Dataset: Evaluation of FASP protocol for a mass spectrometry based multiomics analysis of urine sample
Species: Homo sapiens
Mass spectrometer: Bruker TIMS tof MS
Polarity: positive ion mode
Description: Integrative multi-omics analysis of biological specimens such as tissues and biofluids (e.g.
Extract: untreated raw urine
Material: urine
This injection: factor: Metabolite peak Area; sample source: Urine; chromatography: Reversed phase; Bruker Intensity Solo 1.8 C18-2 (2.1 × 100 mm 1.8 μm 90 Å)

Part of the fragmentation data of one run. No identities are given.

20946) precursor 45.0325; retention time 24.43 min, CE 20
{"peak_list": [[43.0546, 100]]}

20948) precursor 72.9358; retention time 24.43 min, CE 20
{"peak_list": [[55.9331, 100], [48.0513, 20], [54.5433, 20], [55.9839, 20], [59.4572, 20], [64.5476, 20], [69.0455, 20]]}

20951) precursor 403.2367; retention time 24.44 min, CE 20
{"peak_list": [[403.2406, 100], [198.8919, 56], [223.1264, 37], [113.9696, 31], [154.9961, 26], [247.8338, 26], [157.0085, 25], [42.0458, 8], [42.9639, 8], [63.0487, 8], [82.9405, 8], [121.0172, 8], [123.0555, 8], [168.0415, 8]]}

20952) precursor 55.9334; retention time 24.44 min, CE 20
{"peak_list": [[54.9458, 100], [55.9331, 79]]}

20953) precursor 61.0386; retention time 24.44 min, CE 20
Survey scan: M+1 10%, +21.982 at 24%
{"peak_list": [[45.8012, 100], [48.2956, 100], [51.4836, 100]]}

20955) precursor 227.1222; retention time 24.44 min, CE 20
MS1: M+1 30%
{"peak_list": [[186.9950, 100], [46.0644, 84], [76.0009, 16], [82.9405, 16], [144.0737, 16]]}

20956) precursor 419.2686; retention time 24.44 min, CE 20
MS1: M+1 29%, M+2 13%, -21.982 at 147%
{"peak_list": [[419.2700, 100], [205.1579, 27], [315.8855, 26], [315.9390, 21], [269.1354, 7], [55.9639, 4], [100.9085, 4], [102.1089, 4], [190.9008, 4], [209.1823, 4], [237.9848, 4], [243.7856, 4], [258.2596, 4], [271.8588, 4]]}

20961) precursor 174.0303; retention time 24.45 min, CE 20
{"peak_list": [[77.0443, 100], [47.8423, 69], [61.1242, 69], [61.9354, 69], [71.4056, 69], [86.2800, 69], [86.4932, 69], [99.3453, 69], [108.2365, 69], [113.5056, 69], [121.9040, 69], [159.2598, 69]]}

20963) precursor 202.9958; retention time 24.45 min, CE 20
{"peak_list": [[114.8895, 100], [142.9910, 100], [163.0427, 100], [187.9933, 100]]}

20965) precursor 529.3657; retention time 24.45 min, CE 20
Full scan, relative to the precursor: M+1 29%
{"peak_list": [[133.0851, 100], [335.2549, 68], [57.0732, 59], [411.8393, 47], [454.8642, 20], [87.0936, 11], [111.8622, 11], [181.2155, 11], [183.9467, 11], [227.2226, 11], [229.1457, 11], [250.2227, 11], [257.0309, 11], [279.8728, 11]]}

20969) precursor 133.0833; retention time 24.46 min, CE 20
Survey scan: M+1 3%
{"peak_list": [[44.0347, 100], [47.5297, 100], [52.1295, 100], [56.1993, 100], [69.7683, 100], [80.9854, 100], [92.2787, 100], [103.1279, 100], [120.2628, 100], [121.6300, 100]]}

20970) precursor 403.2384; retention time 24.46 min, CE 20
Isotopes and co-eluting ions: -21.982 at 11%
{"peak_list": [[403.2376, 100], [247.8841, 24], [47.9380, 7], [151.0303, 7], [162.0848, 7], [162.8300, 7], [187.9200, 7], [294.0845, 7], [303.0792, 7], [341.0075, 7], [352.0167, 7]]}

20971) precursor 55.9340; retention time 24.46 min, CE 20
{"peak_list": [[53.9404, 100], [45.3619, 14], [48.8477, 14]]}

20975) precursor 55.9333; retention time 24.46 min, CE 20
{"peak_list": [[55.9337, 100], [40.7284, 3]]}

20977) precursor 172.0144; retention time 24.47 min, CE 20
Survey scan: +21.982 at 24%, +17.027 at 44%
{"peak_list": [[57.3147, 100], [59.7776, 100], [64.6032, 100], [88.1765, 100], [104.6658, 100], [115.0985, 100], [123.2823, 100], [142.7749, 100], [149.4621, 100], [159.3312, 100], [163.8585, 100]]}

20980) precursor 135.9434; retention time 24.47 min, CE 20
{"peak_list": [[51.0200, 100], [74.0028, 19], [86.9734, 19], [92.9352, 19], [110.0048, 19], [123.9534, 19], [130.9329, 19]]}

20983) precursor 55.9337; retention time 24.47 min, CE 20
{"peak_list": [[45.1853, 100], [47.1491, 100], [48.5778, 100]]}

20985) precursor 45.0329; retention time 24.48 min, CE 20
{"peak_list": [[43.9836, 100]]}

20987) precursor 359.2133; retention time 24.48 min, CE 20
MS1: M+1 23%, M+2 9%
{"peak_list": [[44.0475, 100], [176.9266, 69], [185.8847, 39], [53.0549, 29], [83.9512, 15], [135.1277, 15], [184.7747, 15], [188.8757, 15], [248.8721, 15], [253.0150, 15], [305.9838, 15], [335.0231, 15], [354.0248, 15]]}

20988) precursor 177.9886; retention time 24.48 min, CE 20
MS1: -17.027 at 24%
{"peak_list": [[44.9902, 100], [55.9334, 95], [112.9901, 95], [41.9297, 24], [51.9515, 24], [75.0353, 24], [94.8725, 24]]}

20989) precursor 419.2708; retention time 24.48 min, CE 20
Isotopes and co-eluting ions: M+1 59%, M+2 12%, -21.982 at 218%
{"peak_list": [[419.2680, 100], [265.8795, 54], [359.9172, 38], [40.9765, 13], [101.0949, 13], [132.1082, 13], [193.8962, 13], [213.0691, 13], [225.0529, 13], [243.1921, 13], [361.3252, 13], [375.6557, 13], [381.1345, 13], [402.3610, 13]]}

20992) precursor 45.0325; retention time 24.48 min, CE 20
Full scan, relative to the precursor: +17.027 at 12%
{"peak_list": [[41.6148, 100]]}

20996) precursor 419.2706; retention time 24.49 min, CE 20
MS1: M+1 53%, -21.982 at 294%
{"peak_list": [[419.2683, 100], [161.8628, 20], [45.0522, 5], [46.0419, 5], [85.0580, 5], [89.0286, 5], [89.0968, 5], [142.9590, 5], [203.8923, 5], [225.7561, 5], [312.7873, 5], [332.1926, 5], [359.7435, 5], [379.0202, 5]]}

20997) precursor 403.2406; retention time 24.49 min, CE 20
{"peak_list": [[296.0772, 100], [403.2410, 84], [77.0127, 16], [99.8912, 16], [124.0094, 16], [171.8855, 16], [238.2419, 16], [257.7773, 16], [269.7638, 16], [285.9930, 16], [290.2107, 16], [313.8055, 16], [315.3499, 16], [327.9665, 16]]}

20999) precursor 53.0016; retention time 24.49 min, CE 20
{"peak_list": [[53.0007, 100], [44.3660, 10]]}

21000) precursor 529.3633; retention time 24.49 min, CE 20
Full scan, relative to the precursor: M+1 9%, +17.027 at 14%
{"peak_list": [[45.0325, 100], [286.9562, 74], [165.0905, 71], [71.0910, 69], [89.0789, 62], [184.0218, 58], [253.8885, 49], [485.3359, 44], [179.8260, 12], [197.9264, 12], [208.9368, 12], [214.1028, 12], [275.0139, 12], [320.9314, 12]]}

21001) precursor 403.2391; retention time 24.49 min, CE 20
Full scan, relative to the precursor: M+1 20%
{"peak_list": [[403.2387, 100], [283.2622, 36], [177.9029, 29], [232.1935, 22], [52.0807, 7], [116.9983, 7], [126.8291, 7], [135.0107, 7], [163.9390, 7], [172.1741, 7], [190.2065, 7], [202.0963, 7], [254.0561, 7], [318.9269, 7]]}

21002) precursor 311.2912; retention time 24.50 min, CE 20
{"peak_list": [[190.9402, 100], [57.0684, 95], [42.0703, 22], [52.0354, 22], [129.1585, 22], [146.9632, 22], [207.2183, 22], [255.9586, 22], [299.1247, 22]]}

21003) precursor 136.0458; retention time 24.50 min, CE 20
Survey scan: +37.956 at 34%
{"peak_list": [[45.9055, 100], [48.9730, 100], [79.9885, 100], [90.0845, 100]]}

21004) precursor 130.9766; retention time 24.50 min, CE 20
{"peak_list": [[55.9347, 100], [56.9738, 44], [48.4727, 26], [54.1389, 26], [54.3346, 26], [65.2110, 26], [67.3839, 26], [68.4902, 26], [74.2382, 26], [79.1263, 26], [87.9022, 26], [89.5721, 26], [110.6668, 26], [111.2098, 26]]}

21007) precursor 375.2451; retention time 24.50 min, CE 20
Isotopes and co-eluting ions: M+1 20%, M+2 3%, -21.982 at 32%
{"peak_list": [[375.2447, 100], [327.9036, 14], [172.8632, 11], [47.0606, 2], [57.0841, 2], [117.9830, 2], [123.9673, 2], [127.1231, 2], [131.0769, 2], [162.1928, 2], [176.9334, 2], [186.1403, 2], [186.9840, 2], [206.0796, 2]]}

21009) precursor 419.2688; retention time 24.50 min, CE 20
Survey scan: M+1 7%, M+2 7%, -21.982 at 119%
{"peak_list": [[419.2692, 100], [351.9288, 87], [359.2123, 48], [78.9922, 13], [116.9694, 13], [179.9609, 13], [233.9865, 13], [319.3537, 13], [338.4004, 13], [349.9791, 13], [362.0665, 13], [386.1277, 13], [387.9644, 13], [391.4084, 13]]}

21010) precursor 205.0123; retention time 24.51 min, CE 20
{"peak_list": [[98.9854, 100], [55.9336, 68], [45.0356, 64], [57.0556, 15], [70.0547, 15], [86.1165, 15], [87.0584, 15], [198.1432, 15]]}

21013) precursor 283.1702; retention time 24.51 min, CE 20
{"peak_list": [[55.0530, 100], [45.0426, 64], [156.9931, 51], [111.0792, 49], [243.0408, 48], [57.0333, 41], [245.0801, 33], [189.0025, 27], [57.0674, 16], [45.0318, 14], [47.2549, 8], [55.2303, 8], [57.2672, 8], [57.7989, 8]]}

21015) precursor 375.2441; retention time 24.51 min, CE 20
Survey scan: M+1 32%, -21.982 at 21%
{"peak_list": [[375.2440, 100], [312.2933, 9], [54.0707, 3], [57.9256, 3], [158.0343, 3], [164.8256, 3], [224.0684, 3], [234.0250, 3], [236.2664, 3], [322.8009, 3]]}

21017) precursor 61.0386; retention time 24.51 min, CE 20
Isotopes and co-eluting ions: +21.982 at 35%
{"peak_list": [[53.6440, 100]]}

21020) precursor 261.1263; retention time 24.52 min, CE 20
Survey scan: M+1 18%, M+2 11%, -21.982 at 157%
{"peak_list": [[105.0650, 100], [165.9552, 66], [68.9424, 58], [117.9301, 55], [53.9405, 49], [75.9489, 13], [100.9938, 13], [120.0233, 13], [138.9546, 13], [143.8248, 13], [195.9941, 13], [242.7413, 13]]}

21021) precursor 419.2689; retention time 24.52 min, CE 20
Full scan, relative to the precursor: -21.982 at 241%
{"peak_list": [[339.1960, 100], [347.9120, 85], [419.2745, 21], [121.1590, 17], [139.1362, 17], [168.9351, 17], [170.0195, 17], [176.7871, 17], [180.1507, 17], [194.9064, 17], [204.8225, 17], [254.9136, 17], [270.0116, 17], [359.8806, 17]]}

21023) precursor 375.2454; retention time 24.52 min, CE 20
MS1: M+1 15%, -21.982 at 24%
{"peak_list": [[375.2445, 100], [43.0537, 13], [169.0970, 6], [283.0100, 6], [283.0470, 6], [262.8210, 2], [51.9175, 2], [118.9101, 2], [130.0048, 2], [163.2032, 2], [220.7961, 2], [223.0156, 2], [245.8809, 2], [247.2828, 2]]}

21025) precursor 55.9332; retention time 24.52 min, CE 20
{"peak_list": [[42.6328, 100], [48.6370, 100]]}

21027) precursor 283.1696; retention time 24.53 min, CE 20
{"peak_list": [[89.0586, 100], [45.0326, 88], [55.0527, 53], [149.1336, 50], [55.9336, 47], [40.9374, 45], [133.0872, 37], [158.9277, 23], [151.1414, 13], [229.0757, 12], [40.1068, 10], [44.2112, 10], [47.4258, 10], [49.4913, 10]]}

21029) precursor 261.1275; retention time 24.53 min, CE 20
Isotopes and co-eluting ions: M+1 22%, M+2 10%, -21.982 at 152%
{"peak_list": [[221.0436, 100], [158.9763, 98], [55.9345, 24], [42.0642, 20], [54.9783, 20], [66.9640, 20], [73.0432, 20], [97.8843, 20], [105.8947, 20], [131.0463, 20], [180.1254, 20], [213.1976, 20], [258.9091, 20]]}

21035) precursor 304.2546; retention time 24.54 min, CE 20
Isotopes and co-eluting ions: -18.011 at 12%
{"peak_list": [[166.9529, 100], [208.0014, 82], [245.0192, 62], [161.9046, 57], [200.9898, 57], [67.9590, 51], [79.8986, 12], [129.0585, 12], [136.1674, 12], [141.8131, 12], [144.1605, 12], [164.0497, 12], [193.9750, 12], [194.1983, 12]]}

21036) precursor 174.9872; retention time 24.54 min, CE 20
{"peak_list": [[70.9431, 100], [56.9468, 92], [58.0728, 26], [58.0788, 24], [87.0672, 24], [90.0338, 24], [105.1423, 24], [131.9131, 24], [159.1447, 24]]}

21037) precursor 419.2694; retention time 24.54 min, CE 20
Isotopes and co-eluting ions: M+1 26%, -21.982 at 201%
{"peak_list": [[419.2686, 100], [343.9800, 96], [142.0563, 93], [359.8773, 69], [229.9130, 54], [342.8641, 46], [40.0223, 17], [155.1001, 17], [160.1894, 17], [250.7800, 17], [279.8728, 17], [343.2140, 17], [373.7116, 17]]}

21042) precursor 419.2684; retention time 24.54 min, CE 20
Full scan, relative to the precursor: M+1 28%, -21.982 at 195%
{"peak_list": [[419.2718, 100], [284.8458, 70], [249.8996, 58], [311.7680, 48], [385.8093, 48], [323.3770, 41], [283.8329, 38], [311.2911, 34], [75.0176, 14], [76.0804, 14], [101.0064, 14], [120.8374, 14], [153.0925, 14], [159.8772, 14]]}

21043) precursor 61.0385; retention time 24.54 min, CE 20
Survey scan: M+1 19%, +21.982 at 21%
{"peak_list": [[46.0824, 100], [47.2182, 100], [58.7708, 100]]}

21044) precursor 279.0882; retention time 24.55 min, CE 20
{"peak_list": [[56.9405, 100], [46.0379, 82], [158.9716, 81], [55.9335, 75], [279.0903, 63], [115.9374, 62], [110.9748, 58], [161.9908, 51], [179.0050, 50], [70.9565, 49], [195.9748, 47], [55.0528, 46], [61.0395, 42], [130.9757, 41]]}

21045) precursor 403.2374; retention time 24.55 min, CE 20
{"peak_list": [[403.2395, 100], [229.8457, 8], [126.1662, 7], [146.0348, 7], [209.1050, 7], [265.9516, 7], [278.1768, 7], [321.6949, 7], [365.7484, 7], [367.1504, 7], [387.6673, 7]]}

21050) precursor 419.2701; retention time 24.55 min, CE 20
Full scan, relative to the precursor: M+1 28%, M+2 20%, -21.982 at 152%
{"peak_list": [[419.2737, 100], [359.2167, 45], [285.2620, 39], [303.8654, 33], [340.9354, 31], [312.0983, 10], [44.9984, 9], [52.9990, 9], [86.8796, 9], [87.9523, 9], [177.9614, 9], [231.2060, 9], [266.0644, 9], [305.3326, 9]]}

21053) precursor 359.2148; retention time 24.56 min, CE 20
{"peak_list": [[57.0686, 100], [61.0384, 46], [273.9776, 34], [301.0712, 29], [133.8881, 10], [218.8945, 10], [285.0927, 10], [289.8681, 10], [322.2194, 10], [341.9922, 10]]}

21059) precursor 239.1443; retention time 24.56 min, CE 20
{"peak_list": [[45.0333, 100], [61.0396, 18], [205.9376, 13], [43.8066, 4], [46.3003, 4], [47.0024, 4], [68.7402, 4], [72.2275, 4], [90.5371, 4], [95.1789, 4], [98.9446, 4], [99.4330, 4], [132.4950, 4], [182.0416, 4]]}

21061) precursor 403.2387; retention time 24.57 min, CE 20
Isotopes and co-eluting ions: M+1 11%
{"peak_list": [[403.2350, 100], [325.8840, 66], [256.8493, 49], [249.8350, 45], [268.1470, 45], [52.9097, 17], [97.9248, 17], [135.8778, 17], [191.8749, 17], [196.0205, 17], [212.1730, 17], [220.1030, 17], [306.0883, 17]]}

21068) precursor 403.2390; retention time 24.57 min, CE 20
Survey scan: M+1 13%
{"peak_list": [[403.2387, 100], [324.8774, 21], [210.7563, 13], [62.9414, 5], [90.0965, 5], [207.0419, 5], [250.1482, 5], [370.7702, 5]]}

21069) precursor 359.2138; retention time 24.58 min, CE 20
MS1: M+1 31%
{"peak_list": [[104.9985, 100], [83.9138, 25], [90.8709, 25], [94.0415, 25], [146.0348, 25], [198.0149, 25], [313.9837, 25], [329.2258, 25], [331.7859, 25], [343.2431, 25], [344.0823, 25], [344.6656, 25]]}

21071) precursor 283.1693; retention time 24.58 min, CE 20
{"peak_list": [[45.0329, 100], [57.0681, 49], [45.0428, 34], [121.0971, 23], [85.0982, 20], [59.0494, 16], [81.0688, 16], [44.9226, 5], [51.0043, 4], [51.3483, 4], [53.6543, 4], [60.7831, 4], [61.0849, 4], [75.8503, 4]]}

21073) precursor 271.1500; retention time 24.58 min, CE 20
{"peak_list": [[254.2427, 100], [45.0321, 97], [183.9023, 77], [198.9937, 69], [156.9263, 61], [178.0284, 58], [123.9465, 52], [166.9313, 47], [106.9216, 18], [41.9338, 12], [62.9289, 12], [171.0129, 12], [182.9419, 12], [220.2359, 12]]}

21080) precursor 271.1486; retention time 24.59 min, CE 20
{"peak_list": [[45.0330, 100], [132.9226, 88], [254.2537, 63], [134.0300, 18], [154.1718, 18], [185.1081, 18], [193.0786, 18], [208.0359, 18]]}

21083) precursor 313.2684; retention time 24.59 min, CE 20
{"peak_list": [[67.0551, 100], [192.9190, 68], [295.9501, 68], [55.9790, 32], [81.1107, 29], [50.9010, 14], [65.9977, 14], [129.8453, 14], [162.1248, 14], [204.9259, 14], [262.3192, 14], [263.0886, 14], [288.1580, 14], [292.1390, 14]]}

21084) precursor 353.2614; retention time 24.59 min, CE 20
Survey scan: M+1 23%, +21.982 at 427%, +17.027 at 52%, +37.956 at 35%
{"peak_list": [[46.0675, 100], [326.8546, 81], [45.0351, 44], [337.0126, 31], [156.9909, 13], [204.7685, 13], [210.1472, 13], [273.0158, 13], [275.9139, 13], [313.8333, 13], [316.9316, 13]]}

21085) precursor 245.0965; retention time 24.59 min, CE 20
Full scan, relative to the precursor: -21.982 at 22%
{"peak_list": [[58.0654, 100], [180.0575, 91], [115.0210, 40], [152.1857, 16], [180.9279, 16], [190.0201, 16], [234.8384, 16]]}

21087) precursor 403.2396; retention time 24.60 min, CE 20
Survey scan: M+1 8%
{"peak_list": [[403.2442, 100], [315.9105, 37], [224.1743, 13], [57.9196, 11], [94.0644, 11], [108.0894, 11], [169.9498, 11], [175.8896, 11], [177.9257, 11], [192.0905, 11], [199.1844, 11], [200.9919, 11], [232.8963, 11], [287.9233, 11]]}

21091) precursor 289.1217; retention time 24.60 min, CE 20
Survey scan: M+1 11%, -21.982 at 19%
{"peak_list": [[132.9023, 100], [43.0546, 96], [153.0181, 53], [64.0007, 18], [64.9574, 18], [67.9282, 18], [135.0692, 18], [154.9671, 18], [188.0795, 18], [249.2094, 18], [259.8888, 18]]}

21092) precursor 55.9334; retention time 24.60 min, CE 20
{"peak_list": [[55.9334, 100], [46.2715, 26]]}

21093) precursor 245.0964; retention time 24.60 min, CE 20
{"peak_list": [[41.0370, 100], [43.0538, 93], [42.0376, 76], [57.0686, 62], [184.9973, 40]]}

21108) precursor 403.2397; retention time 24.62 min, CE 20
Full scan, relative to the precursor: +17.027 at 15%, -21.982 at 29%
{"peak_list": [[263.0295, 100], [403.2346, 88], [80.9483, 62], [62.9314, 15], [172.0874, 15], [218.0024, 15], [254.0762, 15], [327.1529, 15], [343.0626, 15], [366.0911, 15], [367.2167, 15], [382.3075, 15]]}

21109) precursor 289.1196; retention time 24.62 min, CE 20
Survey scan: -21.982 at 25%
{"peak_list": [[184.9436, 100], [111.9069, 85], [180.9087, 83], [101.9184, 22], [149.8313, 22], [164.0316, 22], [216.0159, 22], [223.2457, 22]]}

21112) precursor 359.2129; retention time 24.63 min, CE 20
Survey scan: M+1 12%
{"peak_list": [[178.9162, 100], [45.0330, 83], [61.0385, 78], [204.9550, 58], [185.9052, 42], [219.8850, 17], [119.8993, 14], [132.8607, 14], [137.0860, 14], [184.1471, 14], [314.2511, 14], [329.8649, 14], [338.3165, 14], [351.2328, 14]]}

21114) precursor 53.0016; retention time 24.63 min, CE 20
{"peak_list": [[48.5056, 100]]}

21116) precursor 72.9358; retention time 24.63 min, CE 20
{"peak_list": [[55.9344, 100], [72.9345, 75], [49.6584, 32], [50.8921, 32], [59.5736, 32], [63.1810, 32], [68.2122, 32], [69.6423, 32]]}

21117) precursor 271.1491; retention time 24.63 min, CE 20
{"peak_list": [[254.2465, 100], [115.9639, 68], [227.9446, 23], [49.0588, 15], [205.7728, 15], [266.1618, 15], [268.1141, 15]]}

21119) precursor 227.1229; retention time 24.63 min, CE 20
{"peak_list": [[45.0322, 100], [41.9796, 60], [67.9217, 60], [129.0924, 60], [161.9487, 60], [170.8813, 60], [192.8515, 60], [197.0076, 60]]}

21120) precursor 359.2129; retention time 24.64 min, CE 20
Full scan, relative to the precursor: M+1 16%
{"peak_list": [[98.9168, 100], [57.0701, 86], [238.8363, 76], [359.2159, 49], [112.1000, 18], [200.0415, 18], [234.1212, 18], [260.0433, 18], [270.8594, 18], [304.1034, 18], [327.3121, 18]]}

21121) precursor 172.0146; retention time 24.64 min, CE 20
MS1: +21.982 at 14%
{"peak_list": [[149.8832, 100], [117.1343, 90], [141.8412, 90], [147.0585, 90]]}

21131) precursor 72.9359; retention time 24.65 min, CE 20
{"peak_list": [[72.9357, 100], [55.9345, 83], [42.9124, 17], [44.1777, 17], [46.1443, 17], [49.1029, 17], [54.4574, 17], [56.8872, 17], [57.3528, 17], [61.6192, 17], [66.4787, 17]]}

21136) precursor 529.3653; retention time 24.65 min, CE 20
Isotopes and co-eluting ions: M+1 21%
{"peak_list": [[71.0832, 100], [270.8148, 92], [45.0405, 71], [441.3099, 71], [250.8851, 57], [320.7462, 55], [315.1768, 43], [316.1780, 43], [54.9247, 18], [90.0353, 18], [140.8452, 18], [164.8377, 18], [170.9019, 18], [238.1206, 18]]}

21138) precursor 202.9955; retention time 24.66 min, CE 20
{"peak_list": [[61.0377, 100], [92.9200, 53], [110.1153, 53], [155.8978, 53], [186.2389, 53], [192.0883, 53]]}

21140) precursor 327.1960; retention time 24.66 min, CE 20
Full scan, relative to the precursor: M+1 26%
{"peak_list": [[45.0326, 100], [55.9335, 24], [129.9496, 15], [90.0816, 5], [195.8005, 5], [219.2294, 5], [236.8079, 5], [247.0505, 5], [263.1141, 5], [287.0705, 5], [293.8016, 5], [313.3824, 5]]}

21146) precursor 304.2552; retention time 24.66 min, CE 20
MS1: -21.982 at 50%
{"peak_list": [[55.0169, 100], [81.0691, 100], [198.9851, 69], [261.9755, 44], [166.9877, 22], [47.0714, 20], [59.9977, 20], [98.9947, 20], [109.9850, 20], [162.8460, 20], [172.9958, 20], [224.9775, 20], [236.8950, 20], [242.0806, 20]]}

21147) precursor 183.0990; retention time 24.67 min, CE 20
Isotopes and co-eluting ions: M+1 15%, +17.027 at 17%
{"peak_list": [[41.9206, 100], [59.9721, 100], [60.0111, 100], [76.0393, 100], [88.1234, 100], [133.9572, 100], [145.8753, 100], [177.0337, 100]]}

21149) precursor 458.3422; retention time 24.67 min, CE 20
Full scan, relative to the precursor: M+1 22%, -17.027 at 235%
{"peak_list": [[71.0834, 100], [310.1549, 85], [275.8282, 58], [441.3082, 39], [74.8978, 15], [83.0665, 15], [112.0468, 15], [127.1125, 15], [127.8507, 15], [148.8747, 15], [182.1562, 15], [195.1281, 15], [214.0108, 15], [226.2665, 15]]}

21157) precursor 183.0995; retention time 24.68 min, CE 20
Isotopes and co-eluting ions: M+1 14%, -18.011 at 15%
{"peak_list": [[45.0331, 100], [56.9406, 60], [70.9495, 16], [70.9654, 16], [119.8753, 16], [126.9920, 16]]}

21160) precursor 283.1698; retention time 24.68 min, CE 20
{"peak_list": [[45.0328, 100], [55.0525, 31], [114.0900, 25], [43.0528, 23], [47.0111, 22], [69.0679, 16], [41.0411, 13], [120.9397, 11], [207.0256, 10], [176.9923, 6], [130.6382, 3], [47.3825, 3], [89.4294, 3], [90.4698, 3]]}

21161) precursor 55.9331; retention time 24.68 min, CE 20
{"peak_list": [[55.9332, 100], [44.6680, 20]]}

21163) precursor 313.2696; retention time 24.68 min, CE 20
{"peak_list": [[45.0332, 100], [254.9592, 82], [205.8340, 80], [162.9317, 48], [69.0141, 20], [72.0366, 20], [106.8673, 20], [109.0458, 20], [113.9313, 20], [116.9031, 20], [127.9752, 20], [144.8861, 20], [180.0326, 20], [220.9035, 20]]}

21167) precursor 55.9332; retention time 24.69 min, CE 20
{"peak_list": [[55.9336, 100], [41.5499, 5]]}

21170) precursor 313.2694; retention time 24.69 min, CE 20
{"peak_list": [[56.9633, 100], [121.9146, 41], [51.9628, 13], [54.0072, 13], [102.8854, 13], [114.9637, 13], [174.8406, 13], [229.8886, 13], [287.1078, 13], [296.7563, 13]]}

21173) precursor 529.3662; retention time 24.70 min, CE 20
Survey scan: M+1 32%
{"peak_list": [[350.8760, 100], [132.0917, 95], [442.3152, 95], [206.8924, 93], [425.7790, 76], [167.1050, 71], [410.0368, 71], [303.8132, 54], [443.3272, 54], [471.9200, 54], [291.2224, 46], [431.8390, 39], [70.1021, 22], [133.0166, 22]]}

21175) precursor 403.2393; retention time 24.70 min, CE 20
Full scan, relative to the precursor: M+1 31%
{"peak_list": [[403.2367, 100], [162.9986, 64], [211.9607, 48], [311.2851, 39], [284.8172, 30], [296.0662, 12], [47.9467, 11], [49.9801, 11], [56.0180, 11], [155.1569, 11], [189.9335, 11], [194.0407, 11], [273.8319, 11], [307.7762, 11]]}

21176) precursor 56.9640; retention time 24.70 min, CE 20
{"peak_list": [[53.8652, 100], [54.1077, 100]]}

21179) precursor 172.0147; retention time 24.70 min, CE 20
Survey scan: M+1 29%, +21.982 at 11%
{"peak_list": [[41.1628, 100], [45.1240, 100], [46.0782, 100], [46.5895, 100], [66.7275, 100], [72.5323, 100], [80.2037, 100], [81.0703, 100], [82.2491, 100], [113.1391, 100], [115.0530, 100], [148.6638, 100], [151.2506, 100]]}
